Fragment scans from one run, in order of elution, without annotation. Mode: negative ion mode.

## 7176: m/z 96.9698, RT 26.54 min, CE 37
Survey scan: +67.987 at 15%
73.0153;6
78.9593;100
82.1135;5
96.9701;12

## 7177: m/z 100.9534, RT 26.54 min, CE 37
84.9515;100

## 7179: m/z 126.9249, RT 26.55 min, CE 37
126.9053;100

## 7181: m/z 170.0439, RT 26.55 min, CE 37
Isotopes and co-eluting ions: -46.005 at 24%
54.3811;9
70.0835;8
102.0562;100
158.8894;8

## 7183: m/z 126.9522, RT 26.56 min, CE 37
126.9053;100

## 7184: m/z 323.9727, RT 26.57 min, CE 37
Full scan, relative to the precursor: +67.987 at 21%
51.6126;6
61.6879;6
64.5707;6
64.8334;6
65.4557;6
67.6636;7
71.2760;39
78.6769;7
100.3678;7
107.0801;6
115.1748;7
126.9053;100
181.5948;7
183.0418;7
228.5854;8
312.3909;6

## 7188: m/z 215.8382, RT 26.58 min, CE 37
71.9299;11
87.8799;5
126.9053;63
215.8386;100

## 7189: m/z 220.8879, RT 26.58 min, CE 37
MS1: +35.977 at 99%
57.8617;4
84.3584;5
98.9114;6
98.9493;100
105.2533;6
123.6885;6

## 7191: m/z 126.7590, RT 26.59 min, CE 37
126.9054;100
127.0485;1

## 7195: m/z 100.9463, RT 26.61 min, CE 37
84.9514;4
100.9464;100

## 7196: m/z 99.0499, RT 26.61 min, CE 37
82.9544;100

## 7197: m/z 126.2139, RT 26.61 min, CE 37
60.8390;92
71.4124;100

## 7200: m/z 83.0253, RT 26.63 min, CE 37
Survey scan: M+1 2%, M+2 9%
68.2900;6
71.1172;41
75.3181;5
83.0255;100

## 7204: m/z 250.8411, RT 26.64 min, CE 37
73.0140;2
100.9464;100
126.9055;10
250.8407;16

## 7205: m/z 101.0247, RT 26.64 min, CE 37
84.9514;100

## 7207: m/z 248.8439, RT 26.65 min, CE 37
98.9493;100
112.9860;3
126.9055;10
248.8440;16

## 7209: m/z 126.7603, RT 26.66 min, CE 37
126.7593;1
126.9054;100
127.0473;1

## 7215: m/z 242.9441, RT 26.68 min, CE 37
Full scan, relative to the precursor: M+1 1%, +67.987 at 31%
64.8863;4
72.9827;4
85.0692;4
88.9042;4
118.9668;16
146.9617;49
174.9566;100

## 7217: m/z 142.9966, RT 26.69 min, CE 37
74.0488;12
75.0089;100
82.8761;12
96.4706;13

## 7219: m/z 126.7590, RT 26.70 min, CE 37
126.9054;100
127.0483;1

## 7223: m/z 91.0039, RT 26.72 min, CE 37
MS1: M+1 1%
58.5554;32
59.5815;29
65.5225;35
71.3740;100
71.3778;72

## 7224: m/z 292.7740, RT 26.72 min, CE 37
117.9394;3
126.9053;100
226.1846;3
292.7747;29

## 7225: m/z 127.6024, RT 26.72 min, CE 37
126.9054;100
127.1404;3
127.9950;2
128.0358;10

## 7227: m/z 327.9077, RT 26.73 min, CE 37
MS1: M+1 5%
126.9055;100

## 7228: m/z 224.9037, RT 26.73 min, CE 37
100.9467;3
126.9054;100
224.9042;3

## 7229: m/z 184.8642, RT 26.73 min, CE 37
74.4335;6
82.5194;5
83.6781;5
86.6885;6
86.6941;5
126.9052;100
128.0827;5
154.3612;5
166.4274;5
174.4457;5
184.8643;20

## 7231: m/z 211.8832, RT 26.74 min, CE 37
50.9891;2
56.9959;3
61.9885;3
72.1036;5
126.9053;100
129.8664;2
211.8833;5

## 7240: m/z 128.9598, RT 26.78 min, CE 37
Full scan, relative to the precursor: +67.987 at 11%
72.4220;100
110.3783;43
122.0759;44

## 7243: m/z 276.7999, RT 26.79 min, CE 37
126.9054;100
276.8001;81

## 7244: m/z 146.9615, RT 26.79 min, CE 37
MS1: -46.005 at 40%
56.4769;86
72.5030;100
83.8448;82

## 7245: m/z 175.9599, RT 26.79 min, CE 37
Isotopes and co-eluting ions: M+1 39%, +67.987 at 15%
52.9683;14
90.8634;16
90.9644;15
118.9668;29
146.9617;70
147.9653;100
171.9365;15

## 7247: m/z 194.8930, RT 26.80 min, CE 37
126.9054;100
194.8930;4

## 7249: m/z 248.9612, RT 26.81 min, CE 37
98.9493;100
126.9055;14

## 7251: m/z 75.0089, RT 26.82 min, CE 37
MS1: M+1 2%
72.9933;7
75.0089;100

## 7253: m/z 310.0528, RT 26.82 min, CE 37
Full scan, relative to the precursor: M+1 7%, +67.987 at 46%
96.0641;19
102.0564;100
126.9051;28
170.0435;30
188.0519;23

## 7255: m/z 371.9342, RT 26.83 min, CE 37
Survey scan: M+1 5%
126.9053;100

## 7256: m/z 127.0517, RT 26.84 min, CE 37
126.9054;100
127.0488;1

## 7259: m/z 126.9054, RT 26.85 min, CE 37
126.9055;100

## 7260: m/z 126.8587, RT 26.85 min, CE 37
126.9054;100
127.0482;1

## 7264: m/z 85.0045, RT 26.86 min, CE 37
53.7057;14
71.1091;100
85.0048;19

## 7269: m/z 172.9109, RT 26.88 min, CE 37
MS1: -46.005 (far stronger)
59.1709;63
75.0089;69
145.7913;60
150.7432;54
154.9476;100

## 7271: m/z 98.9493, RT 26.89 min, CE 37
82.9544;5
98.9494;100

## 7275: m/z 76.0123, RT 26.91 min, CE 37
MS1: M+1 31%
50.6444;10
51.0976;12
52.1373;11
72.0885;26
76.0122;100

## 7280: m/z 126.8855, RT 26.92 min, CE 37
126.9053;100

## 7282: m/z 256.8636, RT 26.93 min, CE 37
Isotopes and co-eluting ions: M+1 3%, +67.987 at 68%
126.9054;100
139.5497;2

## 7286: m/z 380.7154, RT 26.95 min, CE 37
126.9054;100
380.7162;13

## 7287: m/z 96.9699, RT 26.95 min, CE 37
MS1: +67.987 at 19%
72.4569;12
78.9593;100
96.9699;8

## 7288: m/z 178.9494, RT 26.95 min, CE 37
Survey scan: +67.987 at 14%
55.1311;14
82.4569;13
122.9593;33
150.9548;100

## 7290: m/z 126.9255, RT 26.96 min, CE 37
126.9053;100

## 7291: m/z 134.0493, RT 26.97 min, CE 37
66.9912;4
92.0254;4
107.0369;31
134.0477;100

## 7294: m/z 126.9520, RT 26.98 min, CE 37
126.9054;100

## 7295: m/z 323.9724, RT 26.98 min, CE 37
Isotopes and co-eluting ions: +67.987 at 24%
53.7656;5
71.2773;30
73.8364;5
82.4398;7
97.3894;7
126.9055;100
192.9159;6
220.6139;7
248.6658;6

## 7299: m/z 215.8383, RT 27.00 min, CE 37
71.9315;19
105.9258;5
126.9057;44
215.8385;100

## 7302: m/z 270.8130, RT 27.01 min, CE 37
72.6049;3
126.9054;100

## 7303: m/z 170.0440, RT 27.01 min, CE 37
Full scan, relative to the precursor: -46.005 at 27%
55.8712;8
72.2428;8
72.6299;9
73.2526;8
88.2005;9
95.3924;9
102.0563;100
109.7493;10
159.5743;10

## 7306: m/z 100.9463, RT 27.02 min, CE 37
84.9514;5
100.9464;100

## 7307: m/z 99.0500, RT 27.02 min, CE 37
82.9544;100

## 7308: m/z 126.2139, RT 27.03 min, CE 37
78.2866;63
84.4862;64
126.2179;100

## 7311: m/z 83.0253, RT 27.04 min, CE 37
56.4900;7
67.8908;6
71.1949;42
80.9090;6
83.0253;100

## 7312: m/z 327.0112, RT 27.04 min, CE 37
74.9236;14
78.9593;72
96.1004;16
96.9699;100
114.9486;15
126.8519;18
143.8818;16
160.9635;66
259.0246;22

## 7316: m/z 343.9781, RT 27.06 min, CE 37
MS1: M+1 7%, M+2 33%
98.9493;100
124.1512;8

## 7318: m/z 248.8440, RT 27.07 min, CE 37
98.9493;100
112.9863;2
126.9054;11
248.8442;20

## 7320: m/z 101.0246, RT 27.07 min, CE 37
84.9515;100

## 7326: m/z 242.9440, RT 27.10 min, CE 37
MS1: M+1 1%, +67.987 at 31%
94.0518;4
99.0296;3
118.9668;18
146.9616;59
174.9566;100

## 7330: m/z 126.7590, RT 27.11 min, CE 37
126.9053;100

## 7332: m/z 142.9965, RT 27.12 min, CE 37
61.3769;12
75.0090;100
84.4371;11
115.6260;11

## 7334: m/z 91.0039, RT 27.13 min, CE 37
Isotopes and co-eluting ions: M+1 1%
72.4062;100
72.4097;96
88.6547;69

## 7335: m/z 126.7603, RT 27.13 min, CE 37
126.9055;100
127.0519;1

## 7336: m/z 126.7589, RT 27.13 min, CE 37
126.9054;100
127.0515;1

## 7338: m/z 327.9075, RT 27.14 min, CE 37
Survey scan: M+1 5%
126.9055;100

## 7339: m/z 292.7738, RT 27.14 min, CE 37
72.3953;6
83.8261;3
126.9055;100
161.2405;3
178.5985;3
196.6497;4
224.5454;3
292.7743;33

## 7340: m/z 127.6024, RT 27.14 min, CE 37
68.0697;85
77.8293;83
80.7497;73
91.3877;80
99.5389;100

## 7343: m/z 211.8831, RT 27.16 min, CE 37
55.9743;3
68.8539;3
69.4978;3
76.1937;4
110.6473;3
126.9054;100
133.8033;4
211.8830;8

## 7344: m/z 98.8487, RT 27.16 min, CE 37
82.9544;100

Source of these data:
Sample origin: Mus musculus
Acquired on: Thermo Q Exactive Plus Orbitrap
Sample: material: primary hepatocytes; time: 60 min after glutamine; treatment: 5 mM glutamine resupply after glutamine-free medium; genotype: wild type; chromatography: Other; HILICpak VT50 2D column (150 mm x 2.0 mm, 5 µm particle size, Shodex, Japan)
Study: GLS2KO vs WT mouse hepatocytes
